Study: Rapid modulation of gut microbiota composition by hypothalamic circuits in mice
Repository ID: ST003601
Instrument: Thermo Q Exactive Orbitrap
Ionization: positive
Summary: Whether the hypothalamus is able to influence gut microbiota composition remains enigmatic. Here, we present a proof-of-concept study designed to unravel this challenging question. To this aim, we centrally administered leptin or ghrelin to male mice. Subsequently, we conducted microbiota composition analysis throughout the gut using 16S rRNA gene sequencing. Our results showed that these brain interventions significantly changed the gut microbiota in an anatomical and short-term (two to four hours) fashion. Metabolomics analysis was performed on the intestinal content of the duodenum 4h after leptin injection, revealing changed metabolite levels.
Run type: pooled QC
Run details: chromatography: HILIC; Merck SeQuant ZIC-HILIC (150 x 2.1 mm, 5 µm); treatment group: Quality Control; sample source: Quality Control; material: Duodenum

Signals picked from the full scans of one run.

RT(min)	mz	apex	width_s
14.91	123.0967	7.0e4	32
14.91	183.0845	4.8e4	74
14.91	192.1083	4.8e4	58
14.91	245.1856	4.4e4	26
14.91	172.0968	4.3e4	26
14.91	222.1123	3.4e4	35
14.91	150.0914	3.3e4	90
14.97	374.2395	2.5e5	13
14.97	395.2285	1.6e5	19
14.97	634.3222	9.1e4	13
14.97	487.0877	7.5e4	16
14.97	117.1023	5.8e4	541
14.97	225.1231	4.0e4	19
15.02	146.0812	7.2e5	29
15.02	103.0866	9.3e4	518
15.02	465.1065	7.6e4	19
15.02	109.0716	2.9e4	19
15.07	74.0601	1.2e6	74
15.07	262.0504	9.4e5	13
15.07	72.0809	4.7e5	35
15.07	304.0224	4.6e5	23
15.07	133.0277	3.8e5	16
15.07	252.9768	3.5e5	13
15.07	248.0215	3.5e5	10
15.07	423.9713	6.2e4	19
15.07	194.0483	5.2e4	13
15.07	170.0812	4.8e4	180
15.07	189.1022	3.9e4	128
15.07	137.1073	3.1e4	61
15.13	121.0648	3.5e5	26
15.13	384.7717	3.5e5	16
15.13	157.0607	2.7e5	29
15.13	137.9832	2.4e5	16
15.13	189.1233	2.4e5	16
15.13	169.0607	2.4e5	51
15.13	144.1019	2.2e5	39
15.13	203.1392	2.1e5	35
15.13	187.1077	1.9e5	26
15.13	160.0968	1.7e5	119
15.13	215.1390	1.6e5	16
15.13	114.0716	1.5e5	103
15.13	257.9323	1.4e5	16
15.13	201.1233	1.4e5	35
15.13	110.0601	1.3e5	486
15.13	376.2956	1.3e5	231
15.13	229.1546	1.3e5	16
15.13	175.1073	1.2e5	16
15.13	114.0985	1.2e5	29
15.13	141.0659	1.2e5	22
15.13	231.1700	1.2e5	26
15.13	155.0814	1.0e5	42
15.13	180.1018	1.0e5	32
15.13	186.1362	9.5e4	13
15.13	171.0763	8.5e4	64
15.13	181.0719	8.4e4	29
15.13	152.0819	8.3e4	138
15.13	196.0967	8.3e4	45
15.13	217.1544	8.0e4	42
15.13	234.9469	7.9e4	26
15.13	158.9125	7.9e4	39
15.13	190.1073	7.1e4	55
15.13	140.0706	6.2e4	444
15.13	426.3209	6.0e4	103
15.13	192.0767	6.0e4	39
15.13	199.1077	5.9e4	64
15.13	222.1488	5.8e4	42
15.13	213.1233	5.6e4	51
15.13	167.0816	5.3e4	135
15.13	152.0585	5.1e4	71
15.13	154.0862	5.1e4	42
15.13	389.2356	5.0e4	22
15.13	219.1340	4.5e4	29
15.13	210.1124	4.4e4	251
15.13	185.0921	4.2e4	99
15.13	155.0450	4.2e4	16
15.13	295.2267	4.0e4	26
15.13	123.0917	3.7e4	190
15.13	174.1126	3.6e4	16
15.13	216.1957	3.5e4	35
15.13	168.0655	3.5e4	71
15.13	140.1070	3.0e4	45
15.13	202.1802	2.6e4	64
15.18	94.0526	4.4e5	290
15.18	197.1033	3.4e5	13
15.18	294.1809	3.4e5	13
15.18	142.9386	3.2e5	35
15.18	206.1142	2.0e5	13
15.18	183.9651	1.6e5	39
15.18	139.0502	1.1e5	45
15.18	262.8875	9.4e4	22
15.18	142.0612	6.5e4	68
15.18	271.0744	6.0e4	35
15.18	173.1285	4.8e4	29
15.18	267.1716	4.3e4	167
15.18	172.1080	3.8e4	277
15.18	186.0873	3.8e4	132
15.18	292.2269	3.8e4	35
15.18	400.2953	3.5e4	93
15.18	112.0393	3.3e4	29
15.18	159.1241	3.2e4	112
